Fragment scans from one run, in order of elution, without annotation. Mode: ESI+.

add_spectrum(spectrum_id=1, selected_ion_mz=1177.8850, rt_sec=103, mass=[357.2784,358.2818,375.2895,339.2679,359.2843,376.2929,785.5919], intensity=[100,26,12,3,3,3,2])

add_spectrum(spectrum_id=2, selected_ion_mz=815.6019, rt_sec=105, mass=[369.2785,387.2891,370.2825,388.2925,357.2774,427.2591,391.2810,337.2515,333.2794,213.1614,338.2570,405.3013,358.2816,319.2427,371.2810,425.2850,421.2541,259.1697], intensity=[100,53,31,14,11,9,9,9,5,4,3,3,3,3,3,3,3,3])

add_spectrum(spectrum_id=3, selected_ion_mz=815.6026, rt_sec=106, mass=[369.2780,387.2889,370.2815,388.2917,337.2531,391.2813,357.2774,427.2587,319.2405,371.2849,333.2786,259.1684,358.2848,405.2989,338.2575,423.2729,425.2819,389.2935], intensity=[100,47,28,13,9,8,7,6,3,3,3,3,3,3,3,2,2,2])

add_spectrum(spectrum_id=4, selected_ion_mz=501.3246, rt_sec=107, mass=[369.2780,370.2827,387.2848,337.2538,319.2412,159.1156,259.1676,371.2869,241.1910,213.1627,199.1471,388.2896,227.1472,343.1759,211.1520,275.1971,338.2532,273.1859], intensity=[100,28,15,10,10,7,7,7,6,6,5,5,5,4,4,4,4,3])

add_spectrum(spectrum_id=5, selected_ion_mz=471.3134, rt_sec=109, mass=[357.2789,358.2805,175.1474,275.1999,149.1322,161.1310,221.1535,215.1768,195.1377,163.1468,247.1671,201.1618,207.1385,229.1920,339.2658,321.2574,261.1839,147.1157], intensity=[100,34,14,14,12,10,9,9,9,8,8,7,6,6,6,5,5,5])

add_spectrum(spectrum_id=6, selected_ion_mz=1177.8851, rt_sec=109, mass=[357.2782,358.2816,375.2891,359.2845,339.2673,376.2925,785.5927], intensity=[100,26,11,3,3,3,2])

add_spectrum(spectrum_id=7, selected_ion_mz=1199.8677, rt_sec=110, mass=[415.2813,416.2844,433.2921,357.2775,434.2951,807.5754,417.2875,358.2816,808.5756], intensity=[100,26,23,11,6,4,4,3,2])

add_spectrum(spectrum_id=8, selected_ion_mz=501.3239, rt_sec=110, mass=[369.2784,370.2812,387.2900,337.2499,213.1625,199.1482,319.2412,259.1691,227.1431,159.1140,227.1775,241.1957,211.1501,371.2851,388.2931,147.1173,207.1375,145.1024], intensity=[100,33,10,9,8,8,6,6,5,5,5,5,4,4,4,3,3,3])

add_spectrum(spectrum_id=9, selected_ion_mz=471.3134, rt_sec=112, mass=[357.2781,358.2807,175.1465,147.1165,195.1374,149.1301,161.1311,215.1778,275.2007,201.1621,247.1671,261.1833,207.1341,181.1200,221.1527,321.2613,235.1699,359.2799], intensity=[100,32,16,16,15,14,14,14,13,9,8,8,7,7,6,6,6,6])

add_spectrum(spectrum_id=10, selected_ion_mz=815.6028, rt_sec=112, mass=[369.2780,387.2889,370.2820,388.2913,337.2509,391.2811,357.2805,427.2576,319.2411,371.2865,405.2979,259.1670,227.1416,338.2549,425.2857,333.2785,389.2923], intensity=[100,50,27,15,8,7,6,4,3,3,3,3,2,2,2,2,2])

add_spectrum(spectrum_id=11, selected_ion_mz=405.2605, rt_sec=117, mass=[327.0765,328.0803,405.2605,251.0463,153.0681,233.0390,403.2462,379.2077,215.0245,327.1635,163.1497,152.0596,329.0808,325.1985], intensity=[100,24,14,11,9,9,6,5,4,4,3,3,2,2])

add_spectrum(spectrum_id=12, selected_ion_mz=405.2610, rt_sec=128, mass=[327.0779,328.0812,405.2623,233.0358,153.0690,251.0434,403.2424,229.0993,152.0614,215.0252,329.0822], intensity=[100,19,11,10,9,7,4,3,3,2,2])

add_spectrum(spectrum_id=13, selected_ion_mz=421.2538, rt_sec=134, mass=[341.0932,342.0977,247.0528,165.0684,167.0864,343.1008,152.0607,251.1640,343.1777,333.2773,265.0639,163.1481,147.1174,233.0321,251.0483,305.1700,228.0906,166.0762], intensity=[100,21,10,7,5,5,5,5,4,4,4,3,3,3,3,3,2,2])

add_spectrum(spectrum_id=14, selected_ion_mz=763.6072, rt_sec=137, mass=[411.3260,412.3297,429.3359,369.2561,337.2547,333.2787,391.2845,430.3403,405.2610,355.2649,395.2725,392.2871,421.2588,319.2422,413.3363,371.2522,370.2541,365.2304], intensity=[100,30,30,19,17,11,11,10,7,5,5,5,5,4,4,4,4,4])

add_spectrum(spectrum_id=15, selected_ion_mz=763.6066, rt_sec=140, mass=[411.3261,429.3356,412.3287,369.2545,333.2778,337.2531,391.2803,430.3388,370.2608,371.2550,395.2779,413.3287,319.2429,405.2582,421.2546,389.2658,213.1623,334.2822], intensity=[100,38,34,22,19,17,15,14,7,6,6,5,5,4,4,4,4,4])

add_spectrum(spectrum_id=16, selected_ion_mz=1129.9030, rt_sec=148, mass=[359.2946,360.2986,341.2841,342.2876,323.2717,209.1524,361.3018,195.1372,177.1629,163.1480,149.1307,223.1676,249.1847,169.1223,263.2010,237.1833], intensity=[100,26,13,4,4,3,3,3,3,3,3,3,3,2,2,2])

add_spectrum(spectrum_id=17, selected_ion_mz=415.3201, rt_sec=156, mass=[341.0931,337.2033,355.1092,355.2166,247.0534,355.2617,397.3133,245.1541,259.1236,356.1124,213.1610,152.0628,319.2417,265.0648,145.1005,165.0679,166.0743,319.1929], intensity=[100,25,23,15,11,11,8,8,6,6,6,6,6,6,6,5,5,5])

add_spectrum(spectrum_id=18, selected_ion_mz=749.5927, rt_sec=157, mass=[359.2957,391.2809,397.3093,389.2676,405.2613,379.2434,398.3146,392.2878,415.3243,425.2523,341.2815,395.2706,381.2623,337.2531,323.2728,409.2560,355.2601,341.0917], intensity=[100,86,67,44,41,38,27,26,26,25,25,22,22,22,21,20,20,18])

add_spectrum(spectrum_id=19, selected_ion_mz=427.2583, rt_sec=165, mass=[391.2827,392.2858,350.3042,411.3275,373.2711,332.2935,351.3105,213.1640,333.2810,145.1002,337.2580,427.2621,386.2792,389.2658,227.1803,147.1154,254.2069,159.1147], intensity=[100,24,22,15,11,9,8,8,8,7,7,7,6,6,6,5,5,5])

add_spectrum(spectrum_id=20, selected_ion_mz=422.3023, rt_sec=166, mass=[342.0978,341.0945,333.2785,369.2551,343.1011,334.2845,149.1308,263.1618,315.2699,145.0996,371.2517,147.1147,189.1617,177.1637,247.0516,152.0619,161.1330,175.1449], intensity=[100,93,49,28,21,17,15,15,15,13,13,12,11,10,10,9,9,8])

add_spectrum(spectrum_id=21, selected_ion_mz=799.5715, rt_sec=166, mass=[355.2630,391.2818,392.2848,373.2744,356.2669,393.2957,395.2760,357.2793,374.2778,501.2455,333.2773,337.2528,411.3266,412.3267,389.2662,394.2986,396.2790,429.2481], intensity=[100,93,46,28,20,15,15,12,9,7,7,6,5,5,5,4,4,4])

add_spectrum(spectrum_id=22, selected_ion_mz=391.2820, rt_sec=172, mass=[225.0425,391.2831,223.0628,299.0614,226.0446,207.0320,227.0399,281.0509,167.0544,300.0609,149.0434,389.2637,224.0638,301.0593,283.0386,208.0310,149.1313,147.1149], intensity=[100,76,40,36,26,20,13,10,9,9,8,8,8,8,7,6,5,5])

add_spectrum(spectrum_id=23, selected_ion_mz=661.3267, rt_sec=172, mass=[363.0757,321.2398,323.2524,321.2033,347.2587,323.2167,364.0773,355.2639,322.2409,391.2845,361.2395,324.2578,322.2108,319.1897,356.2691,659.4138,359.2905,319.2180], intensity=[100,43,40,30,26,25,17,14,11,9,9,9,8,7,7,7,6,6])

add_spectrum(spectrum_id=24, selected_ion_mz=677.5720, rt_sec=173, mass=[283.2626,265.2518,247.2418,266.2553,284.2648,153.1266,181.1574,149.1313,163.1468,167.1420,177.1630,248.2460,377.0903,213.1830,209.1898,199.1672,227.1994,185.1518], intensity=[100,86,52,21,19,14,13,13,10,10,10,9,9,9,8,8,8,8])

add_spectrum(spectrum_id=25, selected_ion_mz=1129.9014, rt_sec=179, mass=[359.2943,360.2976,341.2834,323.2722,361.3005,149.1314,342.2873,249.1843,195.1373,223.1681,263.1998,209.1528,169.1213,163.1469,191.1785,245.2250,177.1625], intensity=[100,26,14,5,3,3,3,3,3,3,3,2,2,2,2,2,2])

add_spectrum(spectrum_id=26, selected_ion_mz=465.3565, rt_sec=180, mass=[411.3258,213.1637,412.3303,337.2512,211.1472,465.3542,319.2412,227.1416,159.1147,145.0993,185.1321,199.1476,227.1773,355.2612,245.1542,161.1310,338.2552,201.1619], intensity=[100,37,29,28,26,24,23,20,19,18,18,17,14,13,12,12,11,10])

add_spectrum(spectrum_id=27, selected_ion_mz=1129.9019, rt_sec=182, mass=[359.2943,360.2975,341.2837,323.2729,342.2874,361.3008,195.1374,249.1845,149.1316,209.1527,263.1999,169.1213,163.1472,223.1685,177.1629,245.2261], intensity=[100,27,14,4,4,3,3,3,3,3,3,3,3,2,2,2])

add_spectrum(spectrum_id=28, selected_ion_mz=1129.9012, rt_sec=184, mass=[359.2941,360.2975,341.2832,323.2728,342.2869,361.3010,195.1371,149.1314,249.1841,263.1998,163.1469,223.1684,169.1212,245.2258,209.1528,177.1628,191.1782], intensity=[100,27,14,5,4,4,3,3,3,3,3,3,3,3,3,3,2])

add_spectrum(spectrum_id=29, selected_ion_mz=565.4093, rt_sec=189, mass=[355.2632,356.2645,511.3775,337.2514,245.1524,213.1612,319.2457,247.1679,512.3839,159.1153,338.2577,251.1610,145.1022,227.1758,171.1163,227.1457,357.2732,147.1167], intensity=[100,30,22,20,15,11,8,8,8,6,6,5,5,5,5,5,5,4])

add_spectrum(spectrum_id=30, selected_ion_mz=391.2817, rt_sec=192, mass=[391.2823,225.0427,223.0626,299.0622,226.0443,389.2660,207.0330,227.0377,167.0541,300.0615,281.0518,149.0427,291.1966,251.1615,301.0623,224.0645,283.0303,161.1332], intensity=[100,60,34,25,17,14,13,12,11,9,7,6,6,6,6,6,4,3])

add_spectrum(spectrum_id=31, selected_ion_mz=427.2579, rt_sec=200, mass=[391.2819,392.2858,277.1778,350.3034,324.3270,389.2629,369.1260,333.2767,149.1309,303.1469,265.1736,370.1310,191.1790,147.1161,165.0896,425.2242,161.1301,263.1611], intensity=[100,26,26,9,9,8,8,7,6,6,6,6,5,5,5,5,5,4])

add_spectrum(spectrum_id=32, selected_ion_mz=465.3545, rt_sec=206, mass=[299.0610,465.3557,225.0427,223.0631,300.0627,281.0497,226.0439,301.0604,207.0324,285.0086,224.0616,463.3362,355.0691,227.0394,282.0525,283.0388,463.3088,167.0534], intensity=[100,87,87,68,37,24,21,21,20,16,14,13,12,12,9,8,8,7])

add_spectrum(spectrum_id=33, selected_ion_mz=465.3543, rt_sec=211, mass=[299.0605,225.0435,465.3551,223.0627,300.0623,226.0424,281.0515,301.0574,224.0648,285.0089,207.0311,463.3394,227.0377,283.0368,282.0504,355.0697,266.9968,149.0446], intensity=[100,81,64,53,30,22,21,18,17,14,14,12,9,8,8,6,6,6])

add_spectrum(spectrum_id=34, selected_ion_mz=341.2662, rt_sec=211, mass=[341.2668,145.0995,296.2942,149.0947,303.1479,201.1628,219.1800,265.1786,147.1153,237.1870,151.1472,245.2267,159.1193,283.1884], intensity=[100,11,10,9,9,8,7,6,6,6,6,6,5,5])

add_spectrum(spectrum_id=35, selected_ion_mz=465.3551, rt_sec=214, mass=[465.3543,225.0428,299.0608,223.0629,300.0621,281.0496,226.0430,285.0092,301.0584,207.0311,224.0644,463.3380,227.0403,282.0498,269.1357,167.0558,283.0304,355.0737], intensity=[100,57,55,33,18,14,14,11,9,9,8,8,6,6,5,5,5,5])

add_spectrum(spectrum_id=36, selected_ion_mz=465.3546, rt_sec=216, mass=[465.3545,299.0612,225.0425,223.0633,300.0594,301.0587,281.0497,224.0630,227.0395,226.0408,207.0305,463.3379,285.0087,283.0317,463.3000,355.0701,302.0594,269.1383], intensity=[100,35,32,20,11,8,8,7,7,6,5,5,4,4,3,2,2,2])

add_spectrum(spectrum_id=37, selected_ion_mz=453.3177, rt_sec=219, mass=[453.3179,279.1562,379.2451,280.1611,249.1866,265.1801,145.1027,451.3128,149.1326,375.2825,267.1560,295.1897,175.1120,376.2771,153.1269,393.2860,283.1893,195.0993], intensity=[100,68,21,14,9,9,7,6,5,4,4,4,4,4,4,3,3,3])

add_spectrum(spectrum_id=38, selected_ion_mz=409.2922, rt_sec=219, mass=[409.2922,349.2342,407.2766,149.1317,251.1603,333.2802,221.1875,151.1101,233.1875,159.1187,265.1760,307.1868,373.2706,173.1277,251.2024,375.2567,145.0995,371.2519], intensity=[100,11,11,10,7,6,6,6,6,6,6,5,4,4,4,4,4,4])

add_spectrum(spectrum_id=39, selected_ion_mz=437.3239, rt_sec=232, mass=[437.3232,263.1613,435.3068,149.0218,345.2415,264.1635,321.2389,265.1785,363.2538,261.1822,322.2445,329.2444,361.2375,150.0238,346.2424,155.0664,161.1319,323.2215], intensity=[100,83,22,19,16,14,10,6,4,3,3,3,3,3,3,3,2,2])

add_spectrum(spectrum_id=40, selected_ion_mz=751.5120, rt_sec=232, mass=[387.2506,403.2807,361.2354,373.2726,333.2789,362.2380,405.2971,388.2517,404.2872,389.2594,409.2484,401.2633,363.2474,380.3109,374.2721,235.2040,395.2730,349.2710], intensity=[100,73,57,29,29,28,24,24,18,9,9,9,8,8,7,6,5,5])

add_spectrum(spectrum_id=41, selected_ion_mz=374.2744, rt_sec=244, mass=[374.2744,145.1031,149.1324,159.1143,254.2028,355.2608,147.1160,356.2657,286.0093,285.0168,213.1652,177.1245,148.1188,149.0940,175.1475,173.1328,333.2770,151.1097], intensity=[100,43,43,37,31,30,28,26,22,21,20,19,19,18,18,17,17,17])

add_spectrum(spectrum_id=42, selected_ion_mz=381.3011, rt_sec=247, mass=[331.2648,151.1096,161.1311,349.2723,145.0988,163.1479,147.1145,303.2683,163.1112,155.1047,205.1581,201.1661,265.1815,179.1394,149.1304,187.1482,306.2473,233.1913], intensity=[100,58,58,56,39,35,35,35,34,28,27,27,26,25,25,22,22,21])

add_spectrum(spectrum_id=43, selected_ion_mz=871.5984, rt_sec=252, mass=[413.3414,414.3446,369.2555,333.2796,373.2714,339.2673,409.2474,201.1625,370.2586,371.2537,175.1477,334.2819,411.2453,189.1634,251.1999,321.2566,215.1784,415.3483], intensity=[100,26,21,20,15,10,7,6,6,6,5,4,4,4,4,4,4,4])

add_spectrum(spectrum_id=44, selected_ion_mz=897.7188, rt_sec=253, mass=[413.3410,414.3441,373.2706,409.2485,333.2811,339.2675,374.2736,477.2249,411.2458,415.3497,507.3623,447.2199,175.1470,508.3686,410.2546,321.2574,251.2028,201.1626], intensity=[100,36,24,19,11,9,8,8,7,6,6,6,5,5,5,5,5,4])

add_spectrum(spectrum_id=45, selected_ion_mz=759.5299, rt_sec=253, mass=[373.2713,409.2481,374.2751,333.2782,411.2451,410.2521,334.2826,375.2781], intensity=[100,27,23,14,8,7,5,3])

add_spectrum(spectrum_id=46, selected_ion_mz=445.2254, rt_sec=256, mass=[373.2713,374.2759,333.2812,443.3355,409.2491,147.1149,249.1475,407.2526,334.2827,291.1929,331.2621,149.1291,235.1992,227.1672,292.1929,277.1729,315.2724,443.2829], intensity=[100,20,17,16,14,10,8,7,7,7,7,6,6,6,6,6,5,5])

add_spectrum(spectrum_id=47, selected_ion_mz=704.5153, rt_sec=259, mass=[282.2789,265.2508,247.2409,333.2780,283.2824,297.2788,149.1308,355.2613,163.1462,334.2812,315.2687,266.2560,245.1727,248.2456,369.2517,363.2850,209.1544,181.1583], intensity=[100,24,23,20,19,12,8,8,6,6,5,5,5,5,4,4,4,3])

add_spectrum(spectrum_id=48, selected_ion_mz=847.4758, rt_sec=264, mass=[369.2549,333.2783,371.2529,370.2587,334.2815,251.1996,315.2675,227.1633,235.2045,245.1744,372.2550,351.2890,351.2437,229.1793,189.1627,305.2843,163.1471,149.1313], intensity=[100,88,30,25,21,13,10,7,6,6,6,6,6,5,5,5,5,4])

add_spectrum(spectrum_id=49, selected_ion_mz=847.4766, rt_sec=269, mass=[333.2786,369.2555,235.2050,371.2537,334.2818,370.2588,405.2324,315.2684,245.1749,227.1634,407.2295,245.1306,351.2446,236.2082,217.1939,372.2560,423.2425,163.1468], intensity=[100,86,32,27,26,20,15,13,10,10,8,6,6,6,6,5,5,5])

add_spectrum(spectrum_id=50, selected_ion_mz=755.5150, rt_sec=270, mass=[333.2786,334.2816,315.2682,149.1312,163.1474,235.2049,249.2210,161.1321,177.1627,151.1109,147.1157,335.2878,277.2160,145.1001,263.1997,369.2552,316.2704,157.1008], intensity=[100,21,12,10,8,7,6,4,4,4,3,3,3,3,3,3,3,3])

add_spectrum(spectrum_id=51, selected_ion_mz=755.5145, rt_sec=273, mass=[333.2785,334.2818,315.2669,149.1314,235.2036,163.1469,335.2928,147.1168,277.2143,151.1106,227.1635,161.1309,245.1797,369.2537,305.2852,157.1033,263.1986,177.1656], intensity=[100,23,13,13,12,11,6,5,5,5,4,4,4,4,4,4,4,3])

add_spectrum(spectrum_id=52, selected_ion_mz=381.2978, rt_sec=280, mass=[307.2247,249.1855,349.2731,381.2982,308.2249,165.0910,147.1160,331.2618,250.1886,151.1103,161.1310,205.1576,149.0943,185.0723,347.2555,173.1285,233.1914,145.1005], intensity=[100,24,23,20,12,10,9,8,8,7,7,7,6,6,5,4,4,4])

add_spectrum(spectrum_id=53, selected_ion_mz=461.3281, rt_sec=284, mass=[333.2782,225.0424,299.0601,149.1325,461.3239,369.2535,147.1156,315.2667,334.2840,223.0635,163.1487,291.1938,151.1102,371.2528,235.2059,175.1495,287.2724,193.1587], intensity=[100,51,41,38,37,35,30,29,29,27,23,23,18,18,18,16,14,14])

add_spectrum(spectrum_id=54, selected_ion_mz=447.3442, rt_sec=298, mass=[447.3439,445.3283,413.3410,315.2671,333.2784,431.3527,331.2610,147.1152,173.1312,225.0432,149.1312,145.1028,316.2694,432.3564,277.1765,414.3439,177.1258,395.3361], intensity=[100,68,27,20,17,9,6,6,6,5,5,5,5,5,4,4,4,4])

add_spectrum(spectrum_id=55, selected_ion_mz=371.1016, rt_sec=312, mass=[285.0092,299.0613,266.9986,286.0105,268.9790,287.0069,283.0303,167.0545,300.0605,281.0510,267.9990,149.0448,303.0216,269.9786,355.0689,301.0570,225.0418,169.0340], intensity=[100,41,37,28,27,18,14,13,13,11,11,8,8,7,7,7,6,6])

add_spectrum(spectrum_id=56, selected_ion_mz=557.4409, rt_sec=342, mass=[251.1608,163.0721,179.1030,177.0877,411.3074,267.1911,323.2178,387.2491,252.1646,412.3149,363.3257,193.1204,323.2725,341.2851,333.2784,167.1411,324.2206,149.1315], intensity=[100,56,37,36,32,16,15,12,11,10,9,9,7,7,6,6,4,4])

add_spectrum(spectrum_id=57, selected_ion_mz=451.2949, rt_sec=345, mass=[332.2659,333.2749,415.3165,331.2644,235.2047,430.3359,377.3031,406.3685,175.1473,449.3636,151.1101,451.2989,249.1824,334.2781,416.3197,165.1236,161.1323,448.3847], intensity=[100,32,30,19,19,9,8,8,7,6,6,6,6,6,5,5,5,4])

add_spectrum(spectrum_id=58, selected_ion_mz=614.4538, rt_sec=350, mass=[333.2785,228.1954,369.2549,175.1470,193.1579,315.2689,211.1682,334.2819,332.2939,163.1470,350.3054,149.1317,229.1814,305.2823,371.2541,147.1157,370.2608,221.1893], intensity=[100,63,42,37,28,22,21,20,18,16,16,15,14,11,10,10,9,8])

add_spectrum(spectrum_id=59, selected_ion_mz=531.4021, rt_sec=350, mass=[531.3986,333.2788,529.3819,369.2551,371.2503,321.2404,305.2848,315.2690,334.2814,189.1599,351.2473,163.1468,149.1313,145.1002,306.2874,175.1473,161.1303,373.2737], intensity=[100,46,21,20,17,15,15,13,13,11,10,10,10,9,8,8,8,7])

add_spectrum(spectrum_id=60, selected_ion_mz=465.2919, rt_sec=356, mass=[429.3344,430.3371,333.2792,225.0434,299.0622,163.1462,223.0620,149.1309,235.2064,427.3169,227.1642,315.2671,431.3447,227.0380,334.2809,347.2568,173.1308,331.2665], intensity=[100,29,16,13,11,9,8,6,5,5,5,5,5,5,5,4,4,4])

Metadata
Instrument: maXis
Study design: Synthetic mixtures of acyl esters were made by esterification with fatty acids of different chain lengths and analysed by LC-MS/MS to create reference MS/MS spectra. These spectra support reverse metabolomics searches of public data. No biological comparison is designed.
Preparation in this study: Chemically synthesized acyl ester mixtures; LC-MS/MS on Bruker maXis HD Q-ToF, Kinetex polar C18 column, water/acetonitrile with 0.1% formic acid gradient, positive mode.
Method: LC-MS/MS, maXis Q-ToF, positive mode
Material: synthetic acyl ester mixture with fatty acid C22:2
Run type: standard
Project: Synthetic mixtures of acyl esters
